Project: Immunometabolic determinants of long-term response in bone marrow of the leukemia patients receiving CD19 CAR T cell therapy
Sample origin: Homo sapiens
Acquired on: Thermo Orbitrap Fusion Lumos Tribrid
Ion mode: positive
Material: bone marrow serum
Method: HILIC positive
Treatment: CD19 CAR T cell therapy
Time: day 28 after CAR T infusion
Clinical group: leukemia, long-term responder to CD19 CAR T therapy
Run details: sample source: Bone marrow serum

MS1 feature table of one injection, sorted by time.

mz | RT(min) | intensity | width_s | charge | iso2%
236.998 | 8.75 | 2.3e5 | 22 | - | -
333.106 | 8.75 | 1.9e5 | 2 | - | -
158.154 | 8.75 | 1.6e5 | 35 | - | -
262.982 | 8.77 | 2.7e5 | 14 | - | -
186.995 | 8.78 | 6.4e5 | 17 | - | -
128.954 | 8.78 | 1.8e5 | 6 | - | -
279.686 | 8.79 | 1.6e5 | 6 | - | -
122.081 | 8.80 | 3.9e5 | 2 | - | -
106.086 | 8.81 | 1.1e6 | 14 | 1 | -
233.113 | 8.81 | 6.1e5 | 3 | - | -
84.044 | 8.82 | 7.5e5 | 6 | - | -
216.985 | 8.82 | 4.0e5 | 4 | - | -
402.960 | 8.82 | 3.3e5 | 4 | - | -
88.076 | 8.82 | 2.5e5 | 39 | - | -
266.173 | 8.82 | 2.0e5 | 11 | - | -
126.136 | 8.82 | 1.3e6 | 4 | - | -
118.086 | 8.82 | 8.7e5 | 17 | - | -
147.003 | 8.82 | 8.1e5 | 5 | 1 | -
124.087 | 8.82 | 6.2e5 | 3 | - | -
122.081 | 8.82 | 4.5e5 | 16 | - | -
271.017 | 8.82 | 3.4e5 | 3 | - | -
252.020 | 8.82 | 3.2e5 | 43 | - | -
103.013 | 8.82 | 2.1e5 | 4 | - | -
168.985 | 8.82 | 2.0e5 | 5 | - | -
104.071 | 8.82 | 1.9e5 | 18 | - | -
190.993 | 8.82 | 1.9e5 | 4 | - | -
380.978 | 8.82 | 1.6e5 | 3 | - | -
245.100 | 8.82 | 1.6e5 | 25 | - | -
152.047 | 8.82 | 1.5e5 | 22 | - | -
125.107 | 8.83 | 9.3e5 | 16 | - | -
227.114 | 8.83 | 6.0e5 | 10 | 1 | -
118.123 | 8.83 | 4.2e5 | 55 | - | -
159.149 | 8.83 | 3.5e5 | 6 | - | -
294.101 | 8.83 | 2.8e5 | 2 | - | -
286.140 | 8.83 | 2.3e5 | 7 | - | -
197.981 | 8.83 | 1.9e5 | 3 | - | -
220.108 | 8.83 | 1.8e5 | 13 | - | -
296.242 | 8.84 | 1.1e6 | 3 | 1 | -
288.192 | 8.84 | 2.1e5 | 4 | - | -
318.224 | 8.84 | 1.9e5 | 3 | - | -
378.208 | 8.85 | 7.6e5 | 5 | 2 | -
338.135 | 8.85 | 7.1e5 | 2 | 1 | -
360.117 | 8.85 | 3.4e5 | 2 | - | -
120.081 | 8.85 | 2.0e5 | 41 | - | -
755.408 | 8.86 | 3.5e5 | 7 | 1 | 11
180.979 | 8.86 | 3.3e5 | 15 | - | -
158.012 | 8.86 | 2.7e5 | 18 | - | -
202.217 | 8.86 | 2.0e5 | 35 | - | -
140.002 | 8.87 | 1.4e6 | 10 | - | -
126.136 | 8.87 | 1.2e6 | 3 | - | -
110.071 | 8.87 | 4.4e5 | 3 | - | -
144.982 | 8.87 | 2.5e5 | 25 | - | -
175.053 | 8.87 | 2.3e5 | 39 | - | -
280.954 | 8.87 | 2.0e5 | 14 | - | -
283.042 | 8.87 | 1.9e5 | 3 | - | -
239.014 | 8.88 | 9.5e5 | 5 | 1 | 26
177.025 | 8.89 | 5.5e5 | 2 | - | -
374.113 | 8.89 | 4.7e5 | 3 | - | -
477.122 | 8.89 | 3.5e5 | 2 | - | -
76.039 | 8.89 | 2.7e5 | 2 | - | -
499.104 | 8.89 | 2.5e5 | 2 | - | -
396.095 | 8.89 | 1.8e5 | 3 | - | -
282.226 | 8.90 | 1.4e6 | 4 | 1 | -
248.113 | 8.90 | 9.0e5 | 2 | - | -
173.078 | 8.90 | 6.9e5 | 24 | 1 | -
274.176 | 8.90 | 2.8e5 | 3 | - | -
222.079 | 8.90 | 2.2e5 | 2 | - | -
255.065 | 8.90 | 1.8e5 | 2 | - | -
111.055 | 8.91 | 1.6e6 | 2 | - | -
140.002 | 8.91 | 1.3e6 | 9 | - | -
124.087 | 8.91 | 8.3e5 | 9 | 1 | -
241.130 | 8.91 | 3.3e5 | 3 | - | -
246.109 | 8.91 | 2.2e5 | 2 | - | -
287.244 | 8.91 | 2.1e5 | 5 | - | -
108.056 | 8.92 | 3.7e5 | 2 | - | -
274.187 | 8.93 | 9.9e5 | 4 | 1 | -
227.034 | 8.93 | 2.6e5 | 5 | - | -
257.125 | 8.93 | 2.2e5 | 10 | - | -
361.059 | 8.94 | 1.5e6 | 3 | 1 | -
175.071 | 8.94 | 6.4e5 | 4 | - | -
214.006 | 8.94 | 5.9e5 | 4 | - | -
169.058 | 8.94 | 2.5e5 | 3 | - | -
405.023 | 8.94 | 1.8e5 | 3 | - | -
403.014 | 8.94 | 1.7e5 | 6 | - | -
333.061 | 8.95 | 9.4e5 | 2 | - | -
339.077 | 8.95 | 9.0e5 | 2 | - | -
381.031 | 8.95 | 9.0e5 | 3 | 1 | 36
383.041 | 8.95 | 7.8e5 | 3 | - | -
152.032 | 8.95 | 6.8e5 | 2 | - | -
93.045 | 8.95 | 6.2e5 | 12 | - | -
351.033 | 8.95 | 5.1e5 | 2 | - | -
355.042 | 8.95 | 4.6e5 | 2 | - | -
149.057 | 8.95 | 4.4e5 | 2 | - | -
373.015 | 8.95 | 4.0e5 | 2 | - | -
80.049 | 8.95 | 3.6e5 | 3 | - | -
85.028 | 8.95 | 3.2e5 | 2 | - | -
131.034 | 8.95 | 3.0e5 | 2 | - | -
178.287 | 8.95 | 2.6e5 | 2 | - | -
353.029 | 8.95 | 2.0e5 | 2 | - | -
480.114 | 8.95 | 2.0e5 | 2 | - | -
111.068 | 8.95 | 1.8e5 | 12 | - | -
127.050 | 8.95 | 1.8e5 | 4 | - | -
317.083 | 8.95 | 1.6e5 | 2 | - | -
359.050 | 8.96 | 1.0e6 | 4 | 1 | 38
157.074 | 8.96 | 6.9e5 | 10 | - | -
172.108 | 8.96 | 2.0e5 | 5 | - | -
260.124 | 8.96 | 1.9e5 | 6 | - | -
241.049 | 8.96 | 1.8e5 | 2 | - | -
102.055 | 8.97 | 1.7e6 | 2 | 1 | -
83.060 | 8.97 | 1.6e6 | 6 | - | -
106.086 | 8.97 | 9.0e5 | 3 | - | -
95.060 | 8.97 | 6.8e5 | 6 | - | -
162.076 | 8.98 | 8.5e5 | 3 | - | -
418.193 | 8.98 | 6.4e5 | 3 | - | -
440.175 | 8.98 | 5.3e5 | 2 | - | -
238.092 | 8.98 | 3.7e5 | 2 | - | -
158.129 | 8.99 | 8.0e5 | 5 | 1 | -
156.083 | 8.99 | 6.5e5 | 10 | 1 | 37
204.147 | 8.99 | 4.7e5 | 5 | - | -
225.132 | 8.99 | 4.0e5 | 5 | - | -
286.033 | 8.99 | 3.8e5 | 18 | - | -
260.074 | 8.99 | 2.7e5 | 3 | - | -
369.075 | 8.99 | 2.2e5 | 6 | - | -
110.075 | 8.99 | 2.1e5 | 8 | - | -
144.065 | 8.99 | 1.8e5 | 3 | - | -
288.029 | 8.99 | 1.6e5 | 19 | - | -
200.041 | 9.00 | 1.2e6 | 6 | 1 | -
502.208 | 9.00 | 5.0e5 | 3 | 1 | -
389.048 | 9.00 | 3.3e5 | 6 | 1 | 46
155.129 | 9.00 | 1.6e5 | 5 | - | -
262.982 | 9.00 | 1.6e5 | 11 | - | -
367.066 | 9.01 | 5.3e5 | 8 | - | -
139.988 | 9.01 | 5.2e5 | 19 | - | -
180.978 | 9.01 | 2.4e5 | 13 | - | -
294.000 | 9.02 | 9.3e5 | 10 | 1 | 41
280.954 | 9.02 | 2.0e5 | 7 | - | -
369.061 | 9.02 | 1.9e5 | 7 | - | -
216.145 | 9.03 | 7.4e5 | 3 | 1 | -
241.080 | 9.03 | 6.7e5 | 2 | - | -
186.995 | 9.03 | 3.4e5 | 9 | - | -
263.062 | 9.03 | 2.8e5 | 2 | - | -
176.067 | 9.03 | 2.7e5 | 2 | - | -
331.955 | 9.03 | 1.7e5 | 9 | - | -
260.197 | 9.04 | 3.8e5 | 3 | - | -
331.209 | 9.04 | 3.4e5 | 3 | - | -
83.060 | 9.05 | 1.8e6 | 6 | 1 | -
106.086 | 9.05 | 8.4e5 | 3 | - | -
81.045 | 9.05 | 7.3e5 | 11 | 1 | -
124.087 | 9.05 | 7.3e5 | 11 | - | -
367.016 | 9.05 | 5.1e5 | 3 | - | -
243.109 | 9.05 | 4.6e5 | 3 | - | -
276.011 | 9.05 | 3.5e5 | 14 | - | -
142.948 | 9.05 | 2.9e5 | 9 | - | -
82.052 | 9.05 | 2.7e5 | 13 | - | -
297.968 | 9.05 | 2.2e5 | 3 | - | -
156.067 | 9.05 | 1.8e5 | 5 | - | -
284.053 | 9.05 | 1.7e5 | 3 | - | -
324.046 | 9.05 | 1.7e5 | 3 | - | -
99.055 | 9.05 | 1.7e5 | 41 | - | -
108.056 | 9.06 | 1.4e6 | 13 | 1 | -
126.136 | 9.06 | 1.2e6 | 9 | - | -
178.009 | 9.06 | 9.9e5 | 3 | - | -
355.011 | 9.06 | 9.7e5 | 3 | 1 | 50
345.034 | 9.06 | 5.4e5 | 3 | - | -
88.039 | 9.06 | 3.1e5 | 5 | - | -
359.007 | 9.06 | 2.7e5 | 3 | - | -
309.973 | 9.06 | 2.4e5 | 10 | - | -
201.087 | 9.06 | 2.4e5 | 2 | - | -
347.029 | 9.06 | 2.4e5 | 3 | - | -
116.034 | 9.06 | 2.3e5 | 3 | - | -
376.993 | 9.06 | 2.1e5 | 3 | - | -
246.108 | 9.06 | 2.0e5 | 5 | - | -
369.011 | 9.06 | 1.9e5 | 2 | - | -
247.104 | 9.06 | 1.9e5 | 2 | - | -
333.028 | 9.06 | 1.6e5 | 2 | - | -
151.096 | 9.06 | 9.1e5 | 45 | 1 | 10
171.149 | 9.06 | 3.4e5 | 12 | - | -
454.070 | 9.07 | 1.1e6 | 3 | 1 | -
84.081 | 9.07 | 7.4e5 | 2 | - | -
498.033 | 9.07 | 3.0e5 | 3 | - | -
476.051 | 9.07 | 2.5e5 | 3 | - | -
245.113 | 9.07 | 2.2e5 | 2 | - | -
276.119 | 9.07 | 2.1e5 | 5 | - | -
249.108 | 9.08 | 1.2e6 | 2 | 1 | -
530.214 | 9.08 | 7.4e5 | 3 | 1 | -
356.102 | 9.08 | 3.8e5 | 3 | - | -
170.129 | 9.08 | 3.0e5 | 3 | - | -
346.009 | 9.08 | 3.0e5 | 5 | - | -
610.170 | 9.08 | 2.4e5 | 3 | - | -
271.090 | 9.08 | 1.9e5 | 2 | - | -
171.113 | 9.08 | 1.8e5 | 4 | - | -
603.791 | 9.09 | 1.1e6 | 2 | 2 | -
210.121 | 9.09 | 1.0e6 | 4 | 1 | -
190.082 | 9.09 | 9.5e5 | 2 | - | -
81.045 | 9.09 | 5.5e5 | 11 | - | -
212.064 | 9.09 | 4.7e5 | 2 | - | -
173.056 | 9.09 | 3.0e5 | 2 | - | -
350.016 | 9.09 | 2.8e5 | 2 | - | -
249.986 | 9.09 | 1.7e5 | 7 | - | -
80.131 | 9.10 | 7.8e5 | 10 | - | -
130.086 | 9.10 | 7.3e5 | 5 | - | -
178.290 | 9.10 | 3.2e5 | 3 | - | -
140.118 | 9.10 | 2.7e5 | 4 | - | -
210.993 | 9.10 | 1.9e5 | 42 | - | -
156.113 | 9.11 | 1.0e6 | 3 | - | -
260.161 | 9.11 | 5.3e5 | 3 | - | -
157.097 | 9.12 | 5.5e5 | 4 | - | -
125.107 | 9.12 | 5.5e5 | 15 | - | -
139.087 | 9.12 | 2.7e5 | 4 | - | -
250.178 | 9.12 | 2.1e5 | 7 | - | -
141.983 | 9.12 | 2.1e5 | 17 | - | -
231.098 | 9.12 | 1.9e5 | 3 | - | -
410.212 | 9.12 | 1.8e5 | 3 | - | -
357.250 | 9.13 | 1.2e6 | 4 | 1 | -
116.071 | 9.13 | 8.7e5 | 3 | 1 | -
196.106 | 9.13 | 8.4e5 | 4 | - | -
243.098 | 9.13 | 2.4e5 | 8 | - | -
266.139 | 9.13 | 2.1e5 | 29 | 1 | -
274.092 | 9.13 | 2.0e5 | 2 | - | -
325.113 | 9.13 | 1.7e5 | 4 | - | -
202.994 | 9.13 | 1.6e5 | 29 | - | -
527.158 | 9.14 | 1.2e6 | 4 | 1 | -
522.202 | 9.14 | 9.6e5 | 4 | 1 | -
227.064 | 9.14 | 8.8e5 | 2 | - | -
129.102 | 9.14 | 6.3e5 | 4 | - | -
246.181 | 9.14 | 5.7e5 | 4 | 1 | -
249.046 | 9.14 | 3.0e5 | 2 | - | -
126.103 | 9.14 | 2.2e5 | 3 | - | -
268.103 | 9.14 | 2.0e5 | 2 | - | -
85.028 | 9.14 | 2.0e5 | 4 | - | -
246.145 | 9.15 | 4.3e5 | 3 | - | -
336.140 | 9.15 | 2.4e5 | 2 | - | -
261.108 | 9.15 | 1.9e5 | 8 | - | -
98.096 | 9.16 | 6.0e5 | 5 | - | -
144.102 | 9.16 | 2.1e5 | 5 | - | -
116.107 | 9.16 | 1.8e5 | 6 | - | -
191.066 | 9.17 | 8.7e5 | 2 | - | -
487.108 | 9.17 | 2.0e5 | 2 | - | -
130.050 | 9.18 | 1.3e6 | 3 | - | -
320.083 | 9.18 | 7.6e5 | 3 | - | -
84.044 | 9.18 | 6.3e5 | 8 | - | -
305.146 | 9.18 | 3.6e5 | 2 | - | -
259.093 | 9.18 | 2.6e5 | 2 | - | -
302.135 | 9.18 | 2.6e5 | 2 | - | -
288.253 | 9.18 | 2.5e5 | 10 | - | -
226.180 | 9.18 | 2.0e5 | 13 | - | -
296.074 | 9.18 | 1.7e5 | 4 | - | -
445.252 | 9.19 | 3.7e5 | 3 | - | -
253.080 | 9.19 | 2.6e5 | 3 | - | -
213.087 | 9.19 | 1.7e5 | 2 | - | -
126.136 | 9.20 | 1.2e6 | 7 | - | -
217.082 | 9.20 | 7.6e5 | 2 | - | -
339.079 | 9.20 | 4.1e5 | 2 | - | -
257.074 | 9.20 | 3.4e5 | 2 | - | -
228.196 | 9.20 | 3.1e5 | 12 | 1 | -
228.020 | 9.20 | 2.4e5 | 17 | - | -
374.129 | 9.20 | 2.0e5 | 2 | - | -
269.100 | 9.20 | 1.9e5 | 17 | - | -
140.002 | 9.21 | 1.3e6 | 12 | 1 | -
80.131 | 9.21 | 7.8e5 | 6 | - | -
108.056 | 9.21 | 6.2e5 | 3 | - | -
139.988 | 9.21 | 5.2e5 | 4 | - | -
144.113 | 9.21 | 3.2e5 | 4 | - | -
319.125 | 9.22 | 1.0e6 | 2 | - | -
733.331 | 9.22 | 4.1e5 | 2 | - | -
272.172 | 9.22 | 2.2e5 | 7 | - | -
318.130 | 9.22 | 2.1e5 | 4 | - | -
233.150 | 9.22 | 2.0e5 | 2 | - | -
317.182 | 9.23 | 8.0e5 | 2 | - | -
246.145 | 9.23 | 7.4e5 | 3 | - | -
262.103 | 9.23 | 5.6e5 | 4 | - | -
304.040 | 9.23 | 3.9e5 | 2 | - | -
221.077 | 9.24 | 5.4e5 | 2 | - | -
191.139 | 9.24 | 5.2e5 | 3 | - | -
219.083 | 9.24 | 5.2e5 | 3 | - | -
386.108 | 9.24 | 5.2e5 | 4 | - | -
291.060 | 9.24 | 2.8e5 | 3 | - | -
523.342 | 9.25 | 8.5e5 | 2 | - | -
179.090 | 9.25 | 8.1e5 | 3 | - | -
80.131 | 9.25 | 6.6e5 | 6 | - | -
405.150 | 9.25 | 5.5e5 | 3 | - | -
203.079 | 9.25 | 3.0e5 | 2 | - | -
273.087 | 9.25 | 3.0e5 | 3 | - | -
174.802 | 9.25 | 2.5e5 | 3 | - | -
407.146 | 9.25 | 2.0e5 | 2 | - | -
388.104 | 9.25 | 2.0e5 | 3 | - | -
387.178 | 9.25 | 1.6e5 | 2 | - | -
393.195 | 9.25 | 1.6e5 | 2 | - | -
112.087 | 9.26 | 1.4e6 | 2 | - | -
157.108 | 9.26 | 6.0e5 | 4 | - | -
114.103 | 9.26 | 5.3e5 | 3 | - | -
180.074 | 9.26 | 3.4e5 | 3 | - | -
131.094 | 9.26 | 3.1e5 | 3 | - | -
178.287 | 9.26 | 2.8e5 | 8 | - | -
232.129 | 9.26 | 2.7e5 | 3 | - | -
177.636 | 9.26 | 2.1e5 | 4 | - | -
172.656 | 9.26 | 1.6e5 | 3 | - | -
70.065 | 9.27 | 1.1e6 | 4 | - | -
205.155 | 9.27 | 8.2e5 | 9 | - | -
145.108 | 9.27 | 6.9e5 | 4 | - | -
303.167 | 9.27 | 4.3e5 | 5 | - | -
128.082 | 9.27 | 3.8e5 | 5 | - | -
129.114 | 9.27 | 3.7e5 | 3 | - | -
131.129 | 9.27 | 2.1e5 | 5 | - | -
102.091 | 9.27 | 1.9e5 | 3 | - | -
447.198 | 9.28 | 1.0e6 | 3 | - | -
322.077 | 9.28 | 6.5e5 | 3 | - | -
72.081 | 9.28 | 6.5e5 | 10 | - | -
574.294 | 9.28 | 6.2e5 | 2 | - | -
169.095 | 9.29 | 8.5e5 | 6 | - | -
419.192 | 9.29 | 6.6e5 | 3 | - | -
289.162 | 9.29 | 6.0e5 | 3 | - | -
112.076 | 9.29 | 4.1e5 | 3 | - | -
358.102 | 9.29 | 3.6e5 | 2 | - | -
293.219 | 9.29 | 3.4e5 | 2 | - | -
295.068 | 9.29 | 3.3e5 | 4 | - | -
80.049 | 9.29 | 2.7e5 | 10 | - | -
101.107 | 9.29 | 1.9e5 | 5 | - | -
263.054 | 9.29 | 1.6e5 | 7 | - | -
391.186 | 9.30 | 1.3e6 | 2 | 1 | -
489.153 | 9.30 | 7.0e5 | 2 | - | -
117.074 | 9.30 | 5.2e5 | 4 | - | -
178.290 | 9.30 | 5.1e5 | 5 | - | -
267.062 | 9.30 | 4.6e5 | 3 | - | -
245.081 | 9.30 | 3.1e5 | 3 | - | -
511.135 | 9.30 | 3.0e5 | 2 | - | -
174.088 | 9.30 | 2.9e5 | 4 | - | -
100.076 | 9.30 | 2.9e5 | 9 | - | -
191.066 | 9.30 | 2.4e5 | 2 | - | -
517.159 | 9.30 | 2.2e5 | 3 | - | -
128.071 | 9.30 | 1.9e5 | 5 | - | -
82.065 | 9.30 | 1.6e5 | 5 | - | -
99.092 | 9.31 | 1.6e6 | 3 | - | -
146.093 | 9.31 | 5.7e5 | 5 | - | -
85.065 | 9.31 | 5.3e5 | 5 | - | -
285.119 | 9.31 | 4.1e5 | 2 | - | -
377.170 | 9.32 | 5.8e5 | 3 | - | -
363.154 | 9.32 | 5.4e5 | 2 | - | -
277.103 | 9.32 | 4.3e5 | 3 | - | -
279.203 | 9.32 | 4.2e5 | 4 | - | -
405.176 | 9.32 | 3.4e5 | 3 | - | -
253.047 | 9.32 | 2.3e5 | 2 | - | -
97.076 | 9.33 | 5.8e5 | 3 | - | -
265.187 | 9.33 | 5.5e5 | 4 | - | -
98.060 | 9.33 | 2.3e5 | 12 | - | -
117.068 | 9.33 | 2.3e5 | 5 | - | -
134.094 | 9.34 | 4.5e5 | 6 | - | -
334.125 | 9.34 | 1.7e5 | 5 | - | -
155.079 | 9.35 | 6.2e5 | 4 | - | -
596.126 | 9.35 | 4.7e5 | 2 | - | -
191.077 | 9.35 | 3.8e5 | 5 | - | -
88.076 | 9.35 | 3.5e5 | 15 | - | -
344.086 | 9.35 | 2.8e5 | 6 | - | -
321.107 | 9.35 | 2.3e5 | 5 | - | -
126.136 | 9.36 | 9.6e5 | 7 | - | -
255.047 | 9.36 | 8.3e5 | 5 | 1 | -
85.076 | 9.36 | 6.0e5 | 8 | - | -
277.029 | 9.36 | 4.0e5 | 4 | - | -
249.038 | 9.36 | 2.2e5 | 7 | - | -
263.088 | 9.36 | 1.8e5 | 2 | - | -
335.123 | 9.37 | 1.8e5 | 4 | - | -
219.083 | 9.37 | 1.7e5 | 5 | - | -
86.060 | 9.37 | 1.6e5 | 18 | - | -
326.144 | 9.38 | 6.7e5 | 2 | - | -
177.061 | 9.38 | 4.0e5 | 5 | - | -
231.065 | 9.38 | 2.1e5 | 6 | - | -
348.125 | 9.38 | 2.0e5 | 2 | - | -
200.041 | 9.38 | 1.7e5 | 5 | - | -
140.002 | 9.39 | 1.3e6 | 10 | - | -
125.107 | 9.39 | 5.8e5 | 2 | - | -
346.183 | 9.39 | 1.8e5 | 2 | - | -
298.138 | 9.40 | 6.4e5 | 2 | - | -
178.059 | 9.40 | 5.7e5 | 6 | - | -
249.072 | 9.40 | 2.5e5 | 2 | - | -
262.140 | 9.40 | 1.5e6 | 3 | 1 | -
139.988 | 9.40 | 6.5e5 | 9 | - | -
104.992 | 9.40 | 5.0e5 | 6 | - | -
284.122 | 9.40 | 4.3e5 | 3 | - | -
244.129 | 9.40 | 2.4e5 | 2 | - | -
290.146 | 9.40 | 1.9e5 | 4 | - | -
291.130 | 9.41 | 2.4e5 | 2 | - | -
362.131 | 9.41 | 2.0e5 | 2 | - | -
275.172 | 9.42 | 8.3e5 | 4 | 1 | -
342.017 | 9.42 | 4.8e5 | 4 | - | -
312.167 | 9.42 | 1.9e5 | 5 | - | -
111.055 | 9.43 | 9.3e5 | 5 | - | -
204.134 | 9.43 | 3.8e5 | 4 | - | -
163.108 | 9.44 | 4.4e5 | 4 | - | -
184.073 | 9.44 | 2.7e5 | 14 | - | -
156.082 | 9.44 | 2.1e5 | 6 | - | -
151.983 | 9.44 | 2.0e5 | 5 | - | -
120.011 | 9.44 | 1.6e5 | 4 | - | -
284.995 | 9.45 | 1.4e6 | 9 | 1 | 9
157.080 | 9.45 | 1.2e6 | 16 | - | -
320.005 | 9.45 | 1.7e5 | 9 | - | -
306.977 | 9.46 | 2.9e5 | 10 | - | -
156.083 | 9.46 | 1.8e5 | 12 | - | -
147.076 | 9.47 | 3.4e5 | 23 | - | -
127.098 | 9.47 | 3.0e5 | 2 | - | -
186.099 | 9.47 | 1.8e5 | 7 | - | -
